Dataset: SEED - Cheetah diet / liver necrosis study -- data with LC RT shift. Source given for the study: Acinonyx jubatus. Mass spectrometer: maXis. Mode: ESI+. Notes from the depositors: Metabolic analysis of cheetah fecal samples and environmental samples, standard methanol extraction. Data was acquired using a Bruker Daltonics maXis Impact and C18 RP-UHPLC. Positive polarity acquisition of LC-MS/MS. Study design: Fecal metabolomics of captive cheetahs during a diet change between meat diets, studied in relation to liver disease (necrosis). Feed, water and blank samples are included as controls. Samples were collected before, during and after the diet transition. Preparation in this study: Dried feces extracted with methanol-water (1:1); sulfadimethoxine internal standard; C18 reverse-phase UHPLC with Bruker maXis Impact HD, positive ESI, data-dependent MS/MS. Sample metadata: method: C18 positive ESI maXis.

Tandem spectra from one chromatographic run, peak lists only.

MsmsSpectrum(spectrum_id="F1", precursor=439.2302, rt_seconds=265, masses=np.array([201.0439,203.0542,209.0817,229.1097,397.1877,437.2171,439.2306]), heights=np.array([4.5,2.4,1.9,2.4,2.1,1.8,100.0]))

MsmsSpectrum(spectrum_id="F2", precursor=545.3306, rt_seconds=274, masses=np.array([110.0637,129.1025,543.3147,545.3281]), heights=np.array([4.7,4.4,46.0,100.0]))

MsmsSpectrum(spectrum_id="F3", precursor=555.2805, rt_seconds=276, masses=np.array([139.0370,291.0410,335.0963,553.2587,555.2781]), heights=np.array([3.6,4.8,15.3,6.0,100.0]))

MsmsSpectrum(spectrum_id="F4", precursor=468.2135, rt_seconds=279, masses=np.array([127.0383,244.0943,333.0779,335.0963]), heights=np.array([23.6,30.1,42.6,100.0]))

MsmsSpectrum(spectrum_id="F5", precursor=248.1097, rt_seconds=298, masses=np.array([88.0760,98.9759,106.0853,122.9764,124.0879,132.9628,140.9832,144.9624,158.9946,168.9819,228.2332,246.2425]), heights=np.array([29.1,18.0,10.7,6.1,5.5,13.2,6.4,6.7,7.6,6.4,19.2,100.0]))

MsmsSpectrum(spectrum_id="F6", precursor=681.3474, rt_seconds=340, masses=np.array([129.1049,235.1299,453.2115,469.2008,681.3474]), heights=np.array([13.6,6.9,9.9,12.7,100.0]))

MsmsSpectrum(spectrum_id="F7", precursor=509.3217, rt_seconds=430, masses=np.array([451.2834,491.3172,492.3057,507.3030,509.3252]), heights=np.array([3.5,6.6,4.8,7.9,100.0]))

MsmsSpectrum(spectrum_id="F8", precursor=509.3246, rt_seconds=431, masses=np.array([491.3058,507.3035,509.3243]), heights=np.array([10.5,5.0,100.0]))

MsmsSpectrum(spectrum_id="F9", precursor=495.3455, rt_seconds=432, masses=np.array([493.3260,495.3438]), heights=np.array([17.3,100.0]))

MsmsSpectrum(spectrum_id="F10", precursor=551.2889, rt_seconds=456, masses=np.array([80.9483,492.2807,493.3281,494.3372,509.2923,510.3065,515.3104,516.2736,516.3174,517.3162,527.3069,528.3063,529.3342,545.3151]), heights=np.array([15.9,6.4,18.8,6.7,14.7,5.5,100.0,4.8,34.3,8.7,44.3,11.6,5.1,28.5]))

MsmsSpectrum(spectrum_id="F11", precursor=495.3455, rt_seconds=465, masses=np.array([493.3272,495.3467]), heights=np.array([43.6,100.0]))

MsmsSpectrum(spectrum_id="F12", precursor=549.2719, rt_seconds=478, masses=np.array([80.9489,491.3172,493.3248,513.2946,514.3014,515.3116,516.3195,517.3198]), heights=np.array([10.0,6.9,4.9,100.0,22.0,17.6,9.6,6.8]))
